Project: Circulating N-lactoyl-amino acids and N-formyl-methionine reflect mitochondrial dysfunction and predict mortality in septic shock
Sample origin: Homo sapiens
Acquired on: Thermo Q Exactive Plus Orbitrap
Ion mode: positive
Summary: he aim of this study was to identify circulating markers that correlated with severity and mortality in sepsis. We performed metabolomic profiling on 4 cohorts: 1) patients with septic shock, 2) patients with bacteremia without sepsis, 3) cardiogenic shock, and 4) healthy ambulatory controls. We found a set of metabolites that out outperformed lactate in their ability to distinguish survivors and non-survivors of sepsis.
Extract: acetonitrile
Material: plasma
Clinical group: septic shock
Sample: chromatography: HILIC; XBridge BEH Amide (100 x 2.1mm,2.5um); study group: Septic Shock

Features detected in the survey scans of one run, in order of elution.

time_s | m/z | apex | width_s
92 | 189.639 | 5.0e5 | 7
92 | 302.139 | 4.6e5 | 7
92 | 184.068 | 3.4e5 | 12
92 | 90.289 | 3.1e5 | 7
92 | 175.087 | 3.0e5 | 8
92 | 800.613 | 2.1e5 | 7
92 | 189.890 | 1.9e5 | 7
92 | 86.095 | 1.8e5 | 12
92 | 90.400 | 1.2e5 | 7
94 | 730.538 | 1.9e6 | 6
94 | 214.053 | 1.8e6 | 6
94 | 744.553 | 1.6e6 | 8
94 | 744.589 | 1.2e6 | 9
94 | 746.568 | 1.1e6 | 7
94 | 740.523 | 6.4e5 | 8
94 | 431.316 | 5.4e5 | 6
94 | 246.079 | 5.1e5 | 7
94 | 135.101 | 3.8e5 | 6
94 | 229.191 | 3.2e5 | 6
94 | 84.731 | 2.9e5 | 8
94 | 716.558 | 2.6e5 | 7
95 | 84.619 | 1.3e6 | 5
95 | 746.605 | 9.1e5 | 10
95 | 718.574 | 6.3e5 | 6
95 | 706.537 | 6.2e5 | 7
95 | 81.393 | 5.4e5 | 6
95 | 246.984 | 4.5e5 | 5
95 | 742.538 | 4.2e5 | 7
95 | 137.071 | 3.6e5 | 8
95 | 704.523 | 3.6e5 | 5
95 | 200.128 | 2.4e5 | 7
95 | 81.505 | 1.9e5 | 6
95 | 139.075 | 1.8e5 | 5
95 | 167.027 | 1.6e5 | 6
96 | 146.063 | 1.6e6 | 5
96 | 774.563 | 1.6e6 | 5
96 | 284.139 | 1.2e6 | 5
96 | 329.232 | 7.4e5 | 3
96 | 716.522 | 6.5e5 | 6
96 | 798.563 | 4.4e5 | 5
